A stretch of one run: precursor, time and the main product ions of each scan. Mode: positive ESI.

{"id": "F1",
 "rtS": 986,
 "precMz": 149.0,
 "mass": [84.9,101.7,105.0,116.5,117.3,129.4,130.5,134.1,134.8,148.9],
 "rel": [3,3,4,100,3,5,1,16,5,21]}

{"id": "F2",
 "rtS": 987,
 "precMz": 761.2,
 "mass": [265.1,266.7,267.9,268.8,280.9,282.9,284.7,297.0,297.9,298.5,299.8,300.6,312.5,314.7,354.9,358.5,359.6,360.5,387.5,414.9,428.7,429.9,430.8,431.8,502.9,503.8,504.8,505.6],
 "rel": [6,14,6,7,31,14,7,10,7,100,54,55,23,9,8,34,11,11,9,11,32,26,54,7,13,28,53,5]}

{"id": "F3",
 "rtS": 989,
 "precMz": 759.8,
 "mass": [238.5,265.0,266.9,267.8,280.9,282.0,282.8,283.7,295.5,296.9,298.5,299.6,313.0,313.9,325.1,342.9,354.7,356.0,356.9,358.5,359.5,414.8,415.8,428.8,429.8,502.8,503.7,504.9],
 "rel": [5,7,20,8,18,15,7,11,8,8,100,68,12,5,5,5,6,7,5,32,8,11,6,17,28,16,64,5]}

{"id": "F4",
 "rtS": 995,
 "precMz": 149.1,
 "mass": [92.9,101.9,114.3,116.6,119.7,129.8,130.9,134.4,149.4],
 "rel": [6,11,7,100,4,14,12,52,8]}

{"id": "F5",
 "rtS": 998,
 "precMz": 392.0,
 "mass": [112.5,149.0,150.1,163.0,166.7,167.6,180.6,244.4,259.2,260.4,273.7,278.7,279.8],
 "rel": [3,100,3,2,62,2,5,1,3,16,1,100,9]}

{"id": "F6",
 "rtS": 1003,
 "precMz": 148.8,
 "mass": [101.8,116.6,117.2,134.6,148.6],
 "rel": [9,100,2,32,5]}

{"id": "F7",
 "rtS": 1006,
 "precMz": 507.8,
 "mass": [207.8,237.1,241.0,264.6,278.3,279.5,307.1,315.7,319.7,334.1,337.3,354.1,364.0,381.1,382.1,383.8,405.1,411.5,417.1,422.9,433.3,437.5,462.7,476.3,479.3,486.3,489.2,490.3],
 "rel": [8,45,26,27,28,28,18,33,23,42,37,36,44,20,19,22,9,36,10,28,100,37,17,47,16,18,10,39]}

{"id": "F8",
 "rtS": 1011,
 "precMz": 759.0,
 "mass": [264.9,266.8,269.1,280.9,281.9,282.6,284.6,294.7,298.5,299.6,312.6,326.2,342.4,354.9,358.0,358.7,372.5,386.5,401.0,415.0,415.8,428.2,428.8,429.8,502.2,502.8,503.9,534.6],
 "rel": [4,15,3,18,7,10,5,4,100,12,16,3,3,6,16,18,4,2,3,13,3,4,33,12,3,42,7,2]}

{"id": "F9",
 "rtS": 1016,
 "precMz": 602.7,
 "mass": [228.4,258.5,315.0,318.8,333.5,410.3,424.9,444.1,469.6,476.9,490.7,555.7],
 "rel": [100,4,15,54,44,26,38,32,20,94,11,36]}

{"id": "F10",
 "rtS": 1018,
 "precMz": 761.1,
 "mass": [265.2,267.0,281.0,282.2,282.9,297.1,298.5,299.7,300.7,312.6,313.6,314.5,325.1,326.0,355.8,358.6,359.5,360.4,414.8,416.9,428.2,429.0,429.9,430.8,431.8,502.8,503.7,504.8],
 "rel": [9,10,21,14,8,7,100,42,35,17,14,8,7,9,9,22,16,18,8,9,9,17,20,33,7,15,27,49]}

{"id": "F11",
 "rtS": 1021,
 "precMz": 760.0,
 "mass": [267.0,281.0,282.1,283.1,285.0,297.1,298.5,299.5,300.5,312.5,313.4,344.5,345.5,357.2,358.1,358.7,359.4,360.6,372.4,415.8,428.9,429.9,430.8,446.0,502.8,503.7,504.7,535.3],
 "rel": [14,15,16,8,7,5,100,51,14,23,5,5,6,7,12,17,12,10,5,9,25,21,8,9,25,44,10,6]}

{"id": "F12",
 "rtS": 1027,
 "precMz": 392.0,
 "mass": [112.6,120.9,149.0,150.0,162.9,166.8,167.7,180.7,259.9,260.6,261.5,278.2,278.8,279.9],
 "rel": [5,2,100,5,5,43,1,4,5,17,1,8,54,3]}

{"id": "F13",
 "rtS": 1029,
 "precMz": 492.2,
 "mass": [163.1,222.6,266.6,267.8,312.0,334.6,343.9,350.5,351.7,352.4,356.6,366.8,378.8,380.0,382.8,384.0,388.2,397.3,404.2,409.1,409.9,411.6,424.0,433.0,443.2,445.8],
 "rel": [22,56,100,17,34,72,8,12,19,56,18,18,98,32,36,22,24,32,3,15,9,56,22,17,71,10]}

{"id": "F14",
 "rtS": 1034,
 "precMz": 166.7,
 "mass": [81.0,92.5,104.7,120.0,121.1,132.6,133.8,134.7,147.8,148.8,149.8,150.6,152.3,152.9,162.9,166.7],
 "rel": [4,3,2,29,2,3,15,20,12,100,9,2,22,11,27,2]}

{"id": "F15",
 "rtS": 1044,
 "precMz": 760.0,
 "mass": [266.7,267.8,280.9,282.0,282.8,283.5,297.1,297.9,298.6,299.5,300.5,312.6,313.7,325.2,326.1,344.5,354.6,355.8,356.6,358.6,359.5,414.8,415.8,428.8,429.9,502.8,503.8,504.8],
 "rel": [11,9,22,15,11,5,7,5,100,37,8,14,11,6,5,7,11,12,5,21,15,8,6,22,24,33,36,7]}

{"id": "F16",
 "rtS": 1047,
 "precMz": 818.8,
 "mass": [459.3,521.5,625.1,706.8,776.9,787.5,791.9,800.0],
 "rel": [100,24,6,13,33,66,53,5]}

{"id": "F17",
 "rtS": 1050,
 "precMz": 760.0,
 "mass": [267.0,281.1,282.1,282.8,297.0,298.4,299.6,300.6,312.5,313.6,340.9,354.8,355.6,357.2,358.5,359.6,360.6,373.6,414.9,415.8,428.9,429.8,430.8,446.2,502.8,503.8,504.8,559.2],
 "rel": [18,27,11,6,7,100,79,6,20,11,7,10,6,10,48,35,7,9,19,8,22,50,10,7,29,77,26,9]}

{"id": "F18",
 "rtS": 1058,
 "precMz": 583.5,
 "mass": [187.4,207.4,225.8,249.8,269.9,279.0,296.8,306.5,337.3,339.2,385.0,387.9,404.1,453.7,465.1,470.2,494.3,531.6,533.0,541.1,547.2,550.3,553.4,557.3,562.7,568.2,576.0,583.4],
 "rel": [53,39,12,73,65,37,79,56,69,67,22,54,27,15,44,39,100,84,23,21,12,21,28,62,33,30,37,25]}

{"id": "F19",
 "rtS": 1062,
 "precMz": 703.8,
 "mass": [237.1,339.0,391.2,434.3,438.8,453.6,461.7,503.1,559.2,587.5,590.5,613.5,635.2,653.1,667.7,680.1,704.2],
 "rel": [28,15,20,30,21,13,72,11,46,19,29,20,24,23,42,6,100]}

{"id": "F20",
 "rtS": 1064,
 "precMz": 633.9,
 "mass": [243.1,308.5,356.9,402.6,415.2,475.1,475.8,521.7,586.3,613.5],
 "rel": [10,20,100,15,13,8,26,4,8,15]}

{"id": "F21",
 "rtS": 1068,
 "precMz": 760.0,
 "mass": [266.8,267.8,268.9,281.0,282.0,282.8,283.9,296.9,298.6,299.5,300.5,312.6,313.7,341.9,358.3,359.6,360.5,371.9,372.7,414.8,415.8,428.8,429.8,430.8,446.5,502.8,503.7,504.7],
 "rel": [10,6,7,32,14,7,7,8,100,82,21,22,7,7,26,26,11,8,8,6,12,29,35,7,6,30,36,23]}

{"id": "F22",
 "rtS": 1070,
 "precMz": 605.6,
 "mass": [213.0,316.3,340.7,352.7,360.5,366.5,385.6,409.8,425.3,462.1,464.4,477.0,478.5,479.2,479.9,482.9,483.7,493.1,495.0,514.5,527.5,549.2,549.8,569.0,582.0,590.3,595.0,595.9],
 "rel": [18,15,25,8,14,10,9,9,44,17,14,9,75,21,10,16,62,79,9,22,20,53,12,7,7,19,100,29]}

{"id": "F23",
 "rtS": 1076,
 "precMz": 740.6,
 "mass": [199.5,290.5,331.2,583.1,589.9,590.6,629.2,659.7,721.9,723.0,740.2],
 "rel": [42,31,46,17,13,10,13,100,22,26,14]}

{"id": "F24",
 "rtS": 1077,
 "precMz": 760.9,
 "mass": [266.8,281.0,282.1,282.9,284.7,297.1,298.4,299.5,300.5,312.6,313.6,314.5,344.6,356.8,357.9,358.6,359.7,360.5,374.3,414.8,416.9,428.7,429.9,430.8,462.5,502.8,503.8,504.9],
 "rel": [13,17,12,19,14,11,100,54,63,25,10,11,11,13,13,15,14,17,14,10,10,16,29,31,16,23,18,65]}

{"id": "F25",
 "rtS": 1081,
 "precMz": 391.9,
 "mass": [112.7,149.0,149.9,162.8,165.9,166.7,180.7,198.4,258.9,260.4,278.7,279.8],
 "rel": [4,100,3,5,1,44,2,1,2,13,57,1]}

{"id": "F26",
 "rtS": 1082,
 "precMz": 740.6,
 "mass": [243.2,248.7,311.2,352.4,504.9,534.6,537.5,570.9,593.5,613.6,642.2,654.0,665.3,671.7,686.1,697.1,701.8,713.7,720.3,728.4],
 "rel": [15,12,37,20,43,100,7,9,45,60,10,3,39,5,52,3,40,19,12,31]}

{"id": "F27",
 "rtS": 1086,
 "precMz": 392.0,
 "mass": [112.6,149.0,150.1,163.0,166.0,166.8,167.8,180.6,259.8,260.6,277.5,278.1,278.8,279.7],
 "rel": [4,100,2,2,1,47,2,4,4,14,1,5,61,2]}

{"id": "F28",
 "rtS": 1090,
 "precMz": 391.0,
 "mass": [112.5,149.0,162.9,165.9,166.7,180.6,258.7,259.8,260.6,278.7],
 "rel": [4,100,4,1,63,4,1,1,12,66]}

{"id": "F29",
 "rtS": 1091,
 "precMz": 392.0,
 "mass": [112.4,149.0,149.9,163.0,166.7,167.7,180.8,259.2,259.9,260.5,278.0,278.8,279.7],
 "rel": [3,100,4,2,49,3,3,2,2,14,5,60,3]}

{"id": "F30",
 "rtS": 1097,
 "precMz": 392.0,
 "mass": [112.6,149.0,150.2,163.1,166.0,166.8,167.8,180.2,180.9,259.2,260.4,261.4,278.7,279.7],
 "rel": [4,100,2,3,4,51,3,1,2,4,19,2,75,2]}

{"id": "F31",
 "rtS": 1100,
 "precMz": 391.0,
 "mass": [112.7,149.0,162.9,166.7,180.7,259.5,260.5,278.1,278.7],
 "rel": [4,100,3,57,3,4,15,5,61]}

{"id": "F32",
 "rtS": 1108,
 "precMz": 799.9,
 "mass": [316.6,323.9,369.2,381.1,496.8,499.2,507.1,567.4,601.1,640.4,688.1,699.3,726.1,735.0,754.8,761.0,771.1,782.2],
 "rel": [37,47,27,31,76,40,20,32,16,35,30,31,76,100,7,18,94,54]}

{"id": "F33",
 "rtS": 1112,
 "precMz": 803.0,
 "mass": [330.7,332.8,374.2,410.7,420.5,470.6,536.6,595.5,625.2,713.2,733.0,734.9,766.2,769.5,782.9,803.3],
 "rel": [28,11,42,16,27,26,24,43,47,14,13,41,13,100,43,49]}

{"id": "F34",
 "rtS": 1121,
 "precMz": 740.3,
 "mass": [295.1,405.3,447.3,529.1,547.4,577.6,627.1,633.4,639.6,644.3,709.1,740.4],
 "rel": [24,52,100,38,24,70,51,40,22,30,28,63]}

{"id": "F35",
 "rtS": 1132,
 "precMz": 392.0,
 "mass": [112.4,149.0,163.1,166.7,167.7,180.8,257.6,260.0,260.7,261.4,277.9,278.7,279.8],
 "rel": [2,100,4,56,1,6,1,8,12,1,3,68,1]}

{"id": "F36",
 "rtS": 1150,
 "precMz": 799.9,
 "mass": [280.9,399.0,425.9,489.4,533.3,534.2,548.9,561.3,604.0,636.8,651.1,667.2,673.1,688.5,727.0,761.0,762.7,773.8,798.2,799.6],
 "rel": [22,16,17,20,24,27,13,8,19,14,10,23,19,26,23,100,36,35,3,4]}

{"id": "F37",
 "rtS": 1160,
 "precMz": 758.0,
 "mass": [238.7,252.3,265.2,266.9,280.9,282.6,296.6,298.1,298.8,311.5,312.5,325.1,327.1,344.6,355.0,357.8,358.5,400.8,414.9,428.7,446.4,460.7,502.9,532.5,534.1,670.9,672.6,677.1],
 "rel": [15,9,13,84,64,27,23,97,100,9,35,31,14,12,18,48,75,15,23,44,12,37,94,11,12,13,12,15]}

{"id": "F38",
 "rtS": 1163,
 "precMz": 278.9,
 "mass": [108.9,148.9,166.5,180.7,194.6,204.5,222.7,232.9,245.2,246.0,248.6,250.8,259.7,266.2,279.1],
 "rel": [9,53,100,30,16,53,17,8,5,15,6,8,9,3,9]}

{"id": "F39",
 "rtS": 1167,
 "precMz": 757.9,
 "mass": [220.6,238.3,264.7,267.0,278.9,280.8,282.4,294.8,297.6,298.5,311.3,312.6,325.0,343.7,356.8,357.5,358.5,368.9,428.7,489.4,502.9,534.3,588.2,647.8,658.6,677.2,681.8,721.0],
 "rel": [4,13,5,20,3,56,16,12,17,66,6,17,12,14,11,15,30,8,100,6,65,11,6,3,14,7,6,15]}

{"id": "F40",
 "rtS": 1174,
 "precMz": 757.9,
 "mass": [234.4,266.7,280.8,298.5,312.2,340.6,342.2,344.9,356.9,358.5,370.5,372.0,377.5,384.5,386.5,414.9,428.7,502.7,504.1,529.3,566.1,602.7,626.4,645.0,646.0,677.5,729.7,739.6],
 "rel": [4,22,17,95,40,4,26,2,7,37,7,4,14,11,11,5,13,100,19,3,3,6,16,11,9,5,6,2]}

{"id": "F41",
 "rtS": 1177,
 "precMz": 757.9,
 "mass": [238.3,266.9,282.1,295.6,298.4,312.6,315.3,325.0,327.1,341.1,344.7,355.0,356.0,358.5,414.9,428.8,444.9,479.2,502.6,540.5,644.7,656.1,668.7,695.2,739.5],
 "rel": [4,10,6,11,100,13,3,5,10,4,7,6,5,30,3,5,10,4,12,4,8,12,10,4,4]}

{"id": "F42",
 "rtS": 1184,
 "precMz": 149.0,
 "mass": [74.0,86.9,91.7,106.8,116.6,129.9,132.5,134.5,148.6],
 "rel": [7,5,3,9,100,13,11,19,24]}

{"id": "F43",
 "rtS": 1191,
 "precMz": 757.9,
 "mass": [265.1,267.0,280.9,282.5,296.2,297.5,298.6,312.7,340.0,344.6,355.0,356.4,358.1,358.8,414.7,428.0,428.8,443.7,502.5,503.1,507.0,595.2,598.4,624.8,644.6,645.2,741.0,758.1],
 "rel": [38,7,89,37,17,6,100,30,18,59,9,15,17,20,41,13,74,15,89,36,7,13,26,11,24,19,8,37]}

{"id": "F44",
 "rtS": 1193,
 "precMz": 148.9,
 "mass": [84.9,105.9,116.0,116.7,120.9,129.9,134.1,134.8],
 "rel": [7,4,6,100,5,11,20,5]}

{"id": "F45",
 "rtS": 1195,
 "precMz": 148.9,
 "mass": [79.9,84.8,104.8,116.7,130.0,132.1,133.3,134.6,146.7,148.7],
 "rel": [3,2,4,100,29,6,4,14,5,10]}

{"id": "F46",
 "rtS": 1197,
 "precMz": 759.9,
 "mass": [249.0,266.8,280.9,282.0,282.6,285.7,298.5,299.5,300.6,312.7,313.7,325.5,345.4,354.9,356.1,358.6,359.4,372.0,390.1,399.1,415.9,428.7,429.8,445.1,461.6,502.6,503.8,504.6],
 "rel": [5,19,22,11,14,5,100,45,14,32,11,8,5,7,18,35,16,7,8,5,8,30,45,11,5,21,43,6]}

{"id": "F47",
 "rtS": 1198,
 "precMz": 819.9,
 "mass": [311.1,413.4,418.3,448.8,491.0,509.0,523.3,546.0,563.7,618.0,637.9,656.9,673.0,685.3,698.1,704.2,719.5,751.3,773.1,781.0,792.1,802.1],
 "rel": [30,60,11,75,74,15,8,35,41,20,81,56,10,59,36,13,92,31,100,7,22,7]}

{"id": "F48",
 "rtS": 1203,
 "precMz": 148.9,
 "mass": [85.0,104.8,114.4,116.1,116.7,129.9,134.5,144.6],
 "rel": [4,8,8,26,100,29,34,2]}

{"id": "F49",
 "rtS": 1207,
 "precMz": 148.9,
 "mass": [84.9,87.9,93.6,101.9,106.9,116.6,119.8,132.1,134.4,147.0,148.9],
 "rel": [4,4,3,6,5,100,12,22,50,5,3]}

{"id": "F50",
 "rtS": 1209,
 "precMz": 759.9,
 "mass": [266.0,266.9,269.0,280.8,282.0,282.7,297.9,298.6,299.6,312.7,313.5,325.1,344.5,354.9,356.0,358.6,359.5,360.6,372.6,373.6,414.9,415.7,428.8,429.8,430.7,502.7,503.8,741.5],
 "rel": [8,17,5,23,16,13,24,100,63,16,5,5,9,6,6,17,16,6,9,5,7,5,24,42,7,34,67,5]}

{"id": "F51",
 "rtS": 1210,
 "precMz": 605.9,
 "mass": [205.7,257.6,279.5,350.1,360.9,369.7,380.2,382.5,384.0,391.9,409.9,416.1,417.7,425.1,425.8,426.5,432.9,493.2,494.3,549.2,550.3,551.1,552.0,573.2,576.3,594.9,596.1,606.0],
 "rel": [2,3,3,10,4,9,6,5,5,2,9,5,4,6,25,10,5,100,8,40,4,2,3,5,2,45,4,4]}

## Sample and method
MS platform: LCQ Advantage
Preparation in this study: Culture extracts fractionated into seven fractions (A-G), each run in triplicate; LC-MS/MS on an LCQ Advantage ion trap.
Sample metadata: treatment: untreated; run type: medium control
Title: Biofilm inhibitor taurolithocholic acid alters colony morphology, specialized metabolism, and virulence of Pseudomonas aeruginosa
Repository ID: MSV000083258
